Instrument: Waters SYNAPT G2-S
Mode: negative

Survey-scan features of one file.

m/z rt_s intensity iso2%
399.164 233 1.2e3 -
292.118 233 9.8e2 -
475.122 233 8.5e2 -
323.077 233 8.3e2 -
397.149 233 6.2e2 -
240.905 233 3.5e2 -
521.125 233 2.7e2 -
427.122 236 1.3e3 -
432.195 236 3.6e2 -
507.206 236 3.2e2 -
173.061 236 3.1e2 -
227.129 241 1.2e3 -
205.051 241 1.0e3 -
419.096 241 7.9e2 -
251.089 241 7.5e2 -
334.132 241 5.7e2 -
451.159 245 1.2e3 -
421.112 245 1.1e3 -
287.150 245 1.1e3 -
469.073 245 7.0e2 -
359.079 245 4.4e2 -
445.109 245 3.5e2 -
452.920 245 3.1e2 -
528.118 249 1.0e3 -
451.124 249 1.0e3 -
473.106 249 6.4e2 -
277.070 249 5.5e2 -
378.918 249 4.7e2 -
439.126 249 2.5e2 -
245.082 249 2.1e2 -
429.136 253 1.4e3 -
248.960 253 1.2e3 -
471.184 253 1.2e3 -
437.108 253 1.1e3 -
287.022 253 9.6e2 -
469.168 253 9.1e2 -
539.249 253 7.9e2 -
169.087 253 7.7e2 -
197.118 253 4.1e2 -
365.885 253 2.0e2 -
279.086 258 8.5e2 -
495.185 258 7.1e2 -
235.061 261 1.0e3 -
395.132 261 8.0e2 -
407.135 261 5.9e2 -
398.112 261 4.8e2 -
313.167 261 4.0e2 -
149.908 261 3.5e2 -
304.913 261 3.1e2 -
111.008 261 2.7e2 -
181.993 261 1.6e2 -
339.018 265 1.4e3 -
287.050 265 1.3e3 -
203.071 265 1.1e3 -
325.039 265 1.0e3 -
364.049 265 7.5e2 -
167.072 265 6.4e2 -
323.022 265 3.2e2 -
311.057 265 3.1e2 -
257.081 265 1.9e2 -
485.109 265 1.8e2 -
453.175 269 1.3e3 -
467.096 269 1.1e3 -
251.091 269 2.5e2 -
269.175 273 3.8e2 -
359.116 273 2.7e2 -
395.096 278 1.5e3 -
285.080 278 1.2e3 -
368.083 278 1.1e3 -
277.166 278 1.1e3 -
273.077 278 7.0e2 -
513.194 278 6.7e2 -
355.103 278 4.4e2 -
407.130 278 3.8e2 -
102.957 278 3.5e2 -
176.028 278 2.9e2 -
495.144 281 1.4e3 -
185.118 281 1.3e3 -
447.128 281 9.3e2 -
273.043 281 8.3e2 -
616.280 281 7.0e2 -
429.165 281 4.9e2 -
609.250 281 3.6e2 -
457.171 281 3.4e2 -
190.928 281 2.9e2 -
327.052 281 2.7e2 -
313.039 286 1.2e3 -
386.164 286 5.8e2 -
337.125 286 4.8e2 -
373.149 289 1.1e3 -
383.130 289 5.8e2 -
307.027 289 5.3e2 -
289.106 289 4.5e2 -
117.928 289 4.4e2 -
315.181 289 3.0e2 -
471.223 289 2.0e2 -
195.913 293 1.1e3 -
451.156 293 7.0e2 -
223.096 293 7.0e2 -
487.120 293 2.2e2 -
514.895 293 1.8e2 -
137.098 298 1.3e3 -
381.117 298 1.1e3 -
317.880 298 5.0e2 -
322.912 298 3.4e2 -
181.991 298 3.1e2 -
371.899 298 2.7e2 -
211.908 298 2.5e2 -
157.013 298 2.2e2 -
535.214 301 1.1e3 -
289.885 301 9.2e2 -
281.150 301 8.8e2 -
455.153 301 8.3e2 -
179.071 301 7.3e2 -
225.112 301 6.0e2 -
310.929 301 5.6e2 -
388.166 301 5.5e2 -
253.105 301 5.1e2 -
365.886 301 3.8e2 -
407.848 301 2.6e2 -
321.180 301 2.4e2 -
465.846 301 2.1e2 -
411.127 306 1.5e3 -
219.064 306 7.8e2 -
347.206 306 6.7e2 -
352.852 306 2.7e2 -
443.862 306 2.3e2 -
469.066 306 1.9e2 -
333.092 309 1.3e3 -
429.137 309 1.3e3 -
387.202 309 1.1e3 -
149.061 309 8.8e2 -
397.859 309 5.5e2 -
441.175 309 4.5e2 -
203.070 309 3.8e2 -
194.905 309 3.7e2 -
186.939 309 3.0e2 -
117.936 309 2.5e2 -
161.925 309 2.4e2 -
238.930 309 1.6e2 -
425.142 314 1.2e3 -
146.961 314 9.1e2 -
347.170 314 6.9e2 -
497.237 314 5.5e2 -
452.921 314 4.7e2 -
195.067 314 3.3e2 -
143.935 314 2.7e2 -
447.221 317 1.1e3 -
525.232 317 1.1e3 -
384.935 317 7.6e2 -
523.218 317 6.9e2 -
149.908 317 3.5e2 -
457.207 317 3.5e2 -
520.909 317 3.0e2 -
163.941 317 2.5e2 -
316.947 321 1.0e3 -
339.017 321 5.1e2 -
591.202 321 3.8e2 -
497.163 321 2.9e2 -
375.876 321 2.9e2 -
356.829 321 2.7e2 -
235.926 326 1.5e3 -
130.966 326 1.5e3 -
285.044 326 1.0e3 -
151.923 326 9.3e2 -
180.973 326 9.2e2 -
243.880 326 5.9e2 -
205.086 326 5.1e2 -
167.918 326 3.6e2 -
491.149 326 2.8e2 -
297.900 326 2.5e2 -
188.010 326 2.4e2 -
375.165 329 1.1e3 -
242.943 329 9.8e2 -
299.021 329 5.6e2 -
254.917 329 3.3e2 -
267.124 334 1.1e3 -
289.105 334 5.9e2 -
483.145 334 4.0e2 -
271.875 334 3.7e2 -
463.154 334 3.6e2 -
339.865 334 3.2e2 -
207.103 334 2.6e2 -
274.884 334 2.4e2 -
385.168 337 1.3e3 -
407.095 337 9.7e2 -
481.150 342 1.4e3 -
289.067 342 1.4e3 -
207.931 342 6.5e2 -
435.129 342 6.2e2 -
205.050 342 6.2e2 -
487.086 342 5.7e2 -
391.158 342 5.0e2 -
297.130 342 3.4e2 -
164.927 342 2.8e2 -
158.979 342 2.5e2 -
446.904 342 2.5e2 -
453.174 345 1.4e3 -
423.126 345 8.0e2 -
407.135 345 7.3e2 -
437.144 345 6.4e2 -
207.066 349 1.5e3 -
415.158 349 1.5e3 -
297.043 349 1.2e3 -
101.941 349 1.1e3 -
453.137 349 1.1e3 -
242.944 349 5.9e2 -
493.228 349 5.7e2 -
245.139 349 5.3e2 -
391.161 354 1.3e3 -
419.134 354 1.0e3 -
199.134 354 9.6e2 -
291.122 354 5.3e2 -
435.186 357 1.5e3 -
369.064 357 1.5e3 -
413.142 357 1.1e3 -
445.170 357 1.1e3 -
429.136 362 1.3e3 -
447.128 362 6.0e2 -
139.113 362 5.5e2 -
348.147 362 5.2e2 -
479.151 365 7.3e2 -
336.148 365 7.0e2 -
457.165 365 6.8e2 -
430.179 365 3.9e2 -
475.121 365 3.5e2 -
100.934 365 2.7e2 -
219.066 370 1.1e3 -
528.287 370 8.3e2 -
421.149 370 6.6e2 -
379.104 370 6.4e2 -
315.181 370 5.6e2 -
375.202 370 5.0e2 -
297.133 370 3.9e2 -
271.120 374 1.2e3 -
412.144 374 1.2e3 -
211.097 374 1.1e3 -
255.160 374 9.4e2 -
245.080 374 8.6e2 -
433.148 374 6.2e2 -
473.201 374 5.9e2 -
347.206 374 3.9e2 -
287.149 377 1.3e3 -
493.171 377 1.1e3 -
487.217 377 7.2e2 -
465.140 377 5.8e2 -
535.309 382 1.4e3 -
521.235 382 1.1e3 -
285.171 382 6.3e2 -
359.170 386 1.2e3 -
531.279 386 1.1e3 -
257.176 386 1.1e3 -
479.190 386 9.0e2 -
209.118 386 8.0e2 -
505.230 386 6.0e2 -
445.187 391 1.5e3 -
501.233 391 9.7e2 -
415.231 391 6.6e2 -
463.254 391 5.9e2 -
279.160 391 4.9e2 -
327.109 391 4.8e2 -
423.164 394 1.2e3 -
461.182 394 8.6e2 -
581.296 399 1.5e3 -
488.192 399 1.4e3 -
181.124 399 1.3e3 -
313.165 399 8.1e2 -
491.227 402 1.3e3 -
495.184 402 1.3e3 -
465.211 402 1.3e3 -
641.351 402 1.1e3 -
485.237 402 1.0e3 -
481.169 402 9.4e2 -
387.201 402 9.2e2 -
453.212 402 8.6e2 -
552.248 402 8.1e2 -
365.124 402 8.1e2 -
157.014 402 7.3e2 -
566.270 402 6.9e2 -
103.004 402 6.0e2 -
475.253 402 4.5e2 -
211.134 406 1.5e3 -
543.243 406 1.2e3 -
475.178 406 1.1e3 -
346.169 406 1.1e3 -
455.227 406 1.0e3 -
519.316 406 8.7e2 -
453.248 406 5.6e2 -
311.186 406 4.8e2 -
451.195 411 1.3e3 -
323.186 411 5.2e2 -
311.168 414 1.4e3 -
232.059 414 1.3e3 -
401.216 414 9.3e2 -
451.158 414 8.3e2 -
351.216 414 5.7e2 -
339.180 414 5.0e2 -
503.284 414 4.6e2 -
439.232 414 4.6e2 -
405.248 419 9.0e2 -
299.186 419 8.8e2 -
695.359 419 8.2e2 -
397.170 419 6.5e2 -
457.243 419 6.1e2 -
441.249 419 5.6e2 -
241.144 423 1.2e3 -
353.198 423 1.0e3 -
343.175 423 8.0e2 -
353.232 423 6.3e2 -
501.268 423 5.9e2 -
341.197 423 5.8e2 -
443.266 423 5.1e2 -
445.243 428 1.3e3 -
345.133 428 8.8e2 -
455.264 428 7.2e2 -
399.187 428 4.3e2 -
391.226 428 4.1e2 -
195.139 431 1.4e3 -
489.232 431 1.3e3 -
238.077 431 1.3e3 -
675.336 431 8.9e2 -
479.264 431 8.1e2 -
433.243 431 7.8e2 -
369.227 431 6.0e2 -
431.264 431 5.8e2 -
529.299 431 4.5e2 -
307.154 431 4.0e2 -
207.932 431 2.9e2 -
279.158 435 1.4e3 -
503.319 435 9.1e2 -
469.243 435 8.1e2 -
489.303 435 4.4e2 -
185.118 435 4.3e2 -
482.283 435 2.6e2 -
523.254 439 1.4e3 -
447.258 439 9.5e2 -
457.280 439 5.0e2 -
242.943 439 3.5e2 -
267.160 439 3.4e2 -
327.218 439 3.3e2 -
427.215 443 1.4e3 -
255.160 443 1.2e3 -
469.279 443 7.2e2 -
459.258 443 6.0e2 -
225.065 443 4.6e2 -
200.880 443 2.7e2 -
378.920 443 2.0e2 -
489.212 448 1.1e3 -
269.176 448 1.0e3 -
471.258 448 1.0e3 -
383.206 448 6.4e2 -
246.075 448 5.0e2 -
351.182 448 3.7e2 -
527.282 448 3.4e2 -
335.187 448 3.1e2 -
191.020 448 1.8e2 -
227.129 451 1.5e3 -
463.194 451 1.3e3 -
417.245 451 6.3e2 -
371.207 451 4.9e2 -
289.623 451 4.7e2 -
373.186 456 9.2e2 -
381.228 456 9.0e2 -
361.223 456 7.0e2 -
359.206 456 4.5e2 -
154.947 456 3.7e2 -
525.270 456 2.6e2 -
176.895 456 1.5e2 -
481.280 459 1.2e3 -
425.200 459 1.1e3 -
257.176 459 8.4e2 -
393.194 459 7.1e2 -
491.284 459 4.8e2 -
485.312 459 2.2e2 -
473.274 463 6.4e2 -
157.931 463 3.0e2 -
289.618 467 5.3e2 -
183.012 467 4.4e2 -
483.297 467 3.2e2 -
166.911 467 1.5e2 -
453.230 471 1.1e3 -
600.227 471 3.3e2 -
385.222 476 1.5e3 -
279.613 476 7.1e2 -
148.919 476 2.5e2 -
337.183 476 2.1e2 -
146.923 479 4.5e2 -
240.910 479 3.7e2 -
323.189 479 3.6e2 -
588.896 479 3.1e2 -
280.618 484 3.8e2 -
258.915 484 2.3e2 -
102.949 491 4.5e2 -
430.802 491 2.4e2 -
196.922 491 2.3e2 -
307.191 495 6.5e2 -
485.276 495 4.8e2 -
457.245 495 4.5e2 -
199.851 495 2.5e2 -
281.117 495 1.8e2 -
